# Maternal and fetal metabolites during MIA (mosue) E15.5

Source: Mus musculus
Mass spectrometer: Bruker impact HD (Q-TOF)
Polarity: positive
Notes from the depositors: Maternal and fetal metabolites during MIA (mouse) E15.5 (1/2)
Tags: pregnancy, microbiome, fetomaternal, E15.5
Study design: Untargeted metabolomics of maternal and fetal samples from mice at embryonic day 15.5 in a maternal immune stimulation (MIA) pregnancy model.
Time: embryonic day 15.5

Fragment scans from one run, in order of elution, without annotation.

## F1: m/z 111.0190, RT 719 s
#mz, norm. int. (%)
79.0018, 23
88.0029, 100
88.9979, 11
96.9920, 17
97.0088, 90
98.0073, 15
100.0144, 25
106.0178, 24
107.0103, 16
109.0186, 13

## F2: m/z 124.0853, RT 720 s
#mz, norm. int. (%)
83.0606, 2
115.9628, 2
124.0847, 100

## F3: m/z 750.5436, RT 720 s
#mz, norm. int. (%)
119.0846, 4
146.9798, 23
184.0719, 100
185.0751, 8
203.1766, 7
292.2976, 5
305.2826, 6
361.2737, 53
362.2763, 9
363.2800, 4
364.2564, 5
387.2887, 12
390.2768, 18
392.2899, 5
549.4891, 9
571.4702, 15
605.5497, 27
606.5530, 40
607.5557, 9
609.5224, 15
610.5297, 6
611.5330, 5
695.4539, 19
696.4622, 4
746.6002, 10
747.6028, 25
748.5939, 12
750.5461, 68

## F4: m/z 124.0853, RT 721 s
#mz, norm. int. (%)
99.9533, 1
115.9618, 2
116.9683, 3
124.0858, 100

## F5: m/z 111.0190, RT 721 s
#mz, norm. int. (%)
78.9981, 24
83.9971, 26
88.0034, 82
97.0088, 100
98.0006, 27
109.0201, 25

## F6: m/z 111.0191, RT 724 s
#mz, norm. int. (%)
78.9970, 15
88.0036, 33
91.0047, 15
97.0076, 100
98.0041, 15
99.9894, 14
100.0105, 25
100.1174, 6
101.0117, 14
106.0140, 13
109.0168, 13

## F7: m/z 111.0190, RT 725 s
#mz, norm. int. (%)
78.9974, 45
83.9958, 25
87.9082, 13
88.0046, 100
89.0008, 26
90.8883, 5
97.0089, 92
100.0147, 16
101.0074, 6
106.0150, 22

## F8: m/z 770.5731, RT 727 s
#mz, norm. int. (%)
86.0958, 4
91.0525, 6
124.9959, 4
146.9822, 14
164.0045, 6
184.0711, 100
185.0740, 6
267.2624, 4
332.2915, 4
341.3027, 5
563.5389, 11
603.5374, 4
626.5033, 5
627.5374, 18
628.5405, 9
629.5529, 66
630.5581, 28
631.5635, 31
633.5699, 5
709.5224, 21
710.5204, 9
724.4982, 4
754.5345, 9
760.5864, 10
767.5565, 6
768.5839, 68
770.5782, 66

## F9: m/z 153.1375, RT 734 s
#mz, norm. int. (%)
116.9698, 4
137.0811, 7
153.1391, 100

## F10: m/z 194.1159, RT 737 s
#mz, norm. int. (%)
135.0441, 11
140.1009, 8
151.0808, 7
194.1181, 100

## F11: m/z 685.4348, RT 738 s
#mz, norm. int. (%)
79.0510, 2
87.0422, 15
177.1109, 2
184.0715, 24
185.0761, 2
200.1243, 5
203.1366, 6
258.1654, 2
279.2642, 3
287.1870, 3
339.2879, 5
403.2777, 5
425.3141, 3
456.0203, 3
532.1712, 3
536.0456, 3
543.4564, 2
552.3210, 3
561.3466, 3
631.3926, 2
651.3400, 2
665.4547, 3
677.5032, 2
682.5345, 3
683.0281, 4
683.4448, 3
683.7380, 2
685.4343, 100

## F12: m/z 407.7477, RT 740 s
#mz, norm. int. (%)
81.0685, 21
123.1086, 27
124.9939, 27
163.0127, 18
165.0055, 18
183.0339, 13
184.0680, 31
185.0488, 13
213.0398, 20
217.0256, 10
221.1121, 14
228.0456, 17
228.9992, 17
230.9918, 23
240.2641, 26
255.0592, 18
303.1497, 48
310.1680, 14
332.1782, 21
335.1472, 26
337.1667, 100
338.1623, 24
339.1644, 49
343.6501, 28
407.7520, 40

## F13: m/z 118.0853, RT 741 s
#mz, norm. int. (%)
76.9326, 12
118.0837, 100

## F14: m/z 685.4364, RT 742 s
#mz, norm. int. (%)
155.0107, 2
184.0710, 17
223.0654, 3
245.0648, 2
252.0509, 3
254.9935, 2
281.0448, 2
282.0522, 3
298.0781, 2
337.2801, 1
355.0725, 2
356.0614, 2
371.0963, 2
375.3052, 2
383.3551, 1
388.2364, 2
496.2570, 1
546.4711, 3
589.3977, 2
669.4130, 2
673.5587, 2
679.8166, 4
681.2889, 3
682.4666, 3
682.6144, 3
683.4447, 2
683.5033, 2
685.4324, 100

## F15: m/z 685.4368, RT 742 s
#mz, norm. int. (%)
87.0475, 2
121.1027, 2
184.0712, 7
200.1178, 1
223.0658, 2
225.0518, 1
245.1673, 2
281.0560, 2
282.2793, 1
285.0114, 2
297.0818, 1
312.1275, 1
314.2755, 2
321.1387, 1
352.7017, 2
355.0681, 3
359.0286, 2
440.2126, 2
496.2763, 2
497.2759, 2
515.4169, 1
545.4616, 2
564.5196, 2
664.4615, 2
665.4660, 2
666.7199, 1
683.5447, 2
685.4362, 100

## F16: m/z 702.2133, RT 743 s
#mz, norm. int. (%)
124.9979, 10
149.0400, 9
167.0541, 11
184.0721, 100
207.0307, 24
223.0596, 41
225.0401, 23
266.9950, 30
281.0483, 24
285.0119, 15
297.0802, 22
299.0608, 37
313.2715, 10
338.2748, 9
339.2964, 10
355.0705, 72
356.0676, 21
359.0308, 17
371.0999, 89
372.1017, 23
373.0962, 24
429.0870, 36
430.0871, 16
431.0817, 13
445.1171, 37
446.1212, 20
447.1257, 13
563.5404, 23

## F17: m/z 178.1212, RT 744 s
#mz, norm. int. (%)
119.0450, 13
120.0482, 12
122.0679, 8
153.9422, 10
161.1072, 7
178.1233, 100

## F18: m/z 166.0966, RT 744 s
#mz, norm. int. (%)
119.9512, 10
120.0623, 7
123.0969, 10
124.0826, 45
125.0678, 16
125.9825, 9
136.0959, 8
148.0871, 14
149.0786, 12
166.0997, 100

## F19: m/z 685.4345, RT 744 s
#mz, norm. int. (%)
184.0682, 7
223.0644, 2
224.0656, 1
226.0369, 2
265.0155, 2
279.2067, 2
281.0486, 2
282.2868, 2
284.9978, 2
300.0648, 2
355.0658, 2
355.1934, 2
356.0708, 2
359.0338, 2
371.0997, 4
372.1079, 3
373.0946, 3
423.2956, 2
429.0847, 4
445.1168, 2
496.2602, 2
545.4515, 2
647.7811, 2
664.4604, 3
665.4460, 2
669.6335, 2
682.6249, 2
685.4341, 100

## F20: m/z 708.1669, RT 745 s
#mz, norm. int. (%)
173.1148, 6
184.0728, 100
185.0788, 10
283.0526, 7
285.0106, 10
355.0675, 9
357.0672, 12
373.0977, 15
383.1433, 16
432.1100, 6
439.1874, 6
440.2026, 8
447.1170, 9
448.1209, 12
495.2656, 18
496.2606, 7
551.3281, 13
552.3344, 7
563.5441, 39
564.5460, 29
565.5541, 9
607.4028, 15
664.4561, 11
704.5589, 18
705.4493, 11
705.5034, 10
706.5353, 62
708.1737, 92

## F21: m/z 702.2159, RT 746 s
#mz, norm. int. (%)
86.0951, 7
97.0975, 7
184.0719, 100
223.0586, 22
225.0376, 9
266.9983, 11
281.0515, 22
285.0134, 9
299.0599, 19
339.2796, 10
355.0685, 19
356.0694, 10
357.0721, 6
359.0209, 7
364.2594, 11
371.0954, 17
372.1004, 15
373.1027, 8
429.0927, 11
445.1150, 15
446.1195, 10
559.5126, 8
561.5229, 13
562.5224, 8
563.5368, 38
564.5385, 22
698.9417, 14
700.5297, 15

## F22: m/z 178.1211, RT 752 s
#mz, norm. int. (%)
91.0515, 14
119.0433, 33
153.9318, 8
178.1193, 100

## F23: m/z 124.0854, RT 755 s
#mz, norm. int. (%)
83.0600, 1
124.0856, 100

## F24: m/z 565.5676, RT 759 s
#mz, norm. int. (%)
281.2961, 12
282.2772, 80
283.2817, 21
299.3103, 20
300.3051, 4
309.3262, 14
310.3117, 65
311.3133, 9
312.3161, 3
327.3382, 20
328.3435, 7
562.3273, 4
562.5331, 12
565.5664, 100

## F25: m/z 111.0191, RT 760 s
#mz, norm. int. (%)
88.0021, 59
89.0007, 15
91.0093, 17
97.0078, 100
98.0010, 30
100.0129, 31

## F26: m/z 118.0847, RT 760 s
#mz, norm. int. (%)
106.5175, 11
118.0828, 100

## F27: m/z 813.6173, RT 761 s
#mz, norm. int. (%)
86.0948, 7
146.9810, 17
184.0720, 100
185.0751, 7
604.5375, 4
626.5145, 7
627.5307, 12
750.5139, 9
751.5122, 7
809.5866, 30
810.5934, 42
811.5921, 22
811.6620, 5
813.6174, 9

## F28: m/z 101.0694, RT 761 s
#mz, norm. int. (%)
76.9207, 3
79.9978, 4
89.0024, 6
101.0692, 100

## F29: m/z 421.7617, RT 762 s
#mz, norm. int. (%)
105.0425, 22
113.0928, 35
124.0724, 22
130.9976, 20
134.9877, 17
142.9945, 19
164.9986, 24
167.0076, 24
184.0721, 85
184.9828, 28
186.0195, 20
189.0038, 26
193.0308, 17
194.0020, 17
199.0010, 17
199.0231, 17
212.0363, 19
215.0004, 24
226.9379, 37
260.0134, 22
337.1716, 100
338.1615, 29
339.1582, 45
341.1467, 24
378.3330, 18
393.7428, 18
419.2820, 27
421.7583, 19

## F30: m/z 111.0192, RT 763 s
#mz, norm. int. (%)
78.9983, 24
88.0026, 100
97.0081, 46
98.0054, 28
100.0127, 19
106.0147, 11

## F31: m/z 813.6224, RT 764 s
#mz, norm. int. (%)
86.0954, 6
124.9979, 4
146.9801, 17
184.0719, 100
604.5291, 5
626.5210, 11
627.5293, 11
750.5159, 8
751.5184, 9
809.5858, 32
810.5933, 61
811.6022, 22
811.6674, 6
813.6176, 11

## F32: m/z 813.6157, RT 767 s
#mz, norm. int. (%)
146.9816, 16
184.0722, 100
626.5206, 9
627.5297, 11
750.5107, 9
751.5181, 7
809.5823, 21
810.5931, 27
811.6053, 8
813.6227, 7

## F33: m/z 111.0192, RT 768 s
#mz, norm. int. (%)
79.9967, 16
83.9945, 11
88.0030, 100
89.0030, 14
92.0465, 10
92.9980, 7
95.0379, 9
97.0078, 81
98.0066, 11
100.0098, 13
101.9464, 10
106.0129, 35
109.0160, 26
111.0206, 9

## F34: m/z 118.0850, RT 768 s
#mz, norm. int. (%)
96.9746, 15
118.0845, 100

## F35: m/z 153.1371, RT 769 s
#mz, norm. int. (%)
135.9232, 4
153.1376, 100

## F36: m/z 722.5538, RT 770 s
#mz, norm. int. (%)
124.9998, 5
146.9799, 9
184.0719, 95
521.4529, 4
543.4404, 9
667.4342, 6
719.4908, 4
719.5693, 13
720.5572, 27
722.5552, 100

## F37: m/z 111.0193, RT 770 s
#mz, norm. int. (%)
78.9985, 22
88.0019, 45
89.0014, 12
91.0071, 12
97.0088, 100
97.9934, 11
106.0153, 14
109.0233, 35

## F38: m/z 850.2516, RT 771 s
#mz, norm. int. (%)
167.0580, 11
207.0379, 12
223.0645, 34
225.0433, 13
266.9948, 29
281.0478, 41
282.0536, 9
285.0086, 30
297.0805, 25
299.0634, 59
341.0183, 31
355.0703, 100
356.0740, 22
357.0699, 15
359.0284, 43
371.0973, 51
372.1003, 37
373.0810, 11
415.0319, 10
429.0888, 30
445.1180, 42
447.1172, 11
669.4955, 17
793.4703, 9
807.9989, 32
809.0035, 16
815.1994, 13
850.2502, 27

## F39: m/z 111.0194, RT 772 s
#mz, norm. int. (%)
78.9976, 28
88.0015, 100
89.0009, 12
97.0076, 50
98.0040, 48
106.0144, 8
108.9892, 18

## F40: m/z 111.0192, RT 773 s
#mz, norm. int. (%)
78.9970, 91
79.9974, 8
88.0047, 100
89.0003, 17
93.0508, 14
97.0084, 98
98.0057, 20
100.0123, 51

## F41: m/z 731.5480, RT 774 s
#mz, norm. int. (%)
124.9978, 5
184.0719, 100
185.0720, 5
731.5370, 13

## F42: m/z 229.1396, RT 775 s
#mz, norm. int. (%)
129.9687, 7
131.9688, 9
134.1065, 10
144.9937, 12
146.0894, 5
148.0868, 9
163.9607, 9
164.9503, 5
165.9558, 7
171.1004, 4
186.9588, 7
187.9869, 8
189.1046, 9
190.0988, 7
229.1400, 100

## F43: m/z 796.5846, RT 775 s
#mz, norm. int. (%)
133.0987, 17
146.9817, 17
164.0067, 12
184.0711, 82
185.0720, 8
215.1819, 6
265.2467, 8
267.2600, 6
390.3150, 6
504.3507, 6
619.4663, 8
651.5319, 19
652.5261, 24
653.5545, 17
655.5676, 100
656.5699, 25
657.5479, 6
749.5151, 10
750.5092, 9
780.5471, 9
782.5732, 16
783.5590, 6
792.5632, 15
793.4912, 19
793.5478, 24
794.4833, 12
794.5723, 40
796.5885, 60

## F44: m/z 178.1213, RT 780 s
#mz, norm. int. (%)
91.0541, 5
119.0452, 20
135.9241, 4
137.1049, 4
152.1240, 6
153.9369, 5
178.1196, 100

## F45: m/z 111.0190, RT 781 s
#mz, norm. int. (%)
78.9985, 66
83.9963, 35
88.0028, 100
97.0057, 12
106.0107, 36
109.0193, 21

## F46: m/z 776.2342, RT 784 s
#mz, norm. int. (%)
146.9798, 13
149.0456, 6
184.0719, 100
223.0656, 18
225.0440, 13
281.0479, 14
297.0778, 15
299.0601, 26
307.3009, 8
341.0146, 7
355.0691, 38
356.0660, 15
357.0672, 14
359.0290, 19
371.1037, 29
372.1002, 16
373.0966, 7
385.2728, 50
386.2718, 15
392.2970, 16
415.0452, 7
445.1196, 20
446.1199, 7
447.1121, 6
521.2579, 7
635.5429, 12
773.0505, 7
776.2429, 8

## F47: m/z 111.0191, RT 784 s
#mz, norm. int. (%)
78.9969, 100
83.9959, 16
88.0024, 92
94.0639, 12
97.0071, 63
99.9965, 22
100.0134, 21
101.1405, 9
106.0144, 54
109.0197, 22

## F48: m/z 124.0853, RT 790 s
#mz, norm. int. (%)
107.0597, 2
124.0851, 100

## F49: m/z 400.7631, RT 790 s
#mz, norm. int. (%)
95.0846, 9
124.9988, 13
165.0804, 6
184.0708, 100
185.0776, 8
209.0534, 6
211.0193, 6
215.9462, 6
236.9775, 7
258.0004, 9
264.2675, 17
270.0097, 7
272.0132, 11
294.1590, 7
300.1586, 10
370.2250, 6
371.2437, 19
371.7498, 6
372.2433, 9
378.7498, 9
380.2476, 39
380.7509, 16
381.2517, 18
381.7377, 8
389.2567, 77
389.7570, 40
390.2594, 27
391.2509, 7

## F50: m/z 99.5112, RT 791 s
#mz, norm. int. (%)
88.0039, 100
93.0021, 15
97.0072, 23
98.0107, 15

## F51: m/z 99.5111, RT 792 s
#mz, norm. int. (%)
78.9965, 9
88.0026, 100
89.0012, 14
97.0081, 23
98.0058, 23
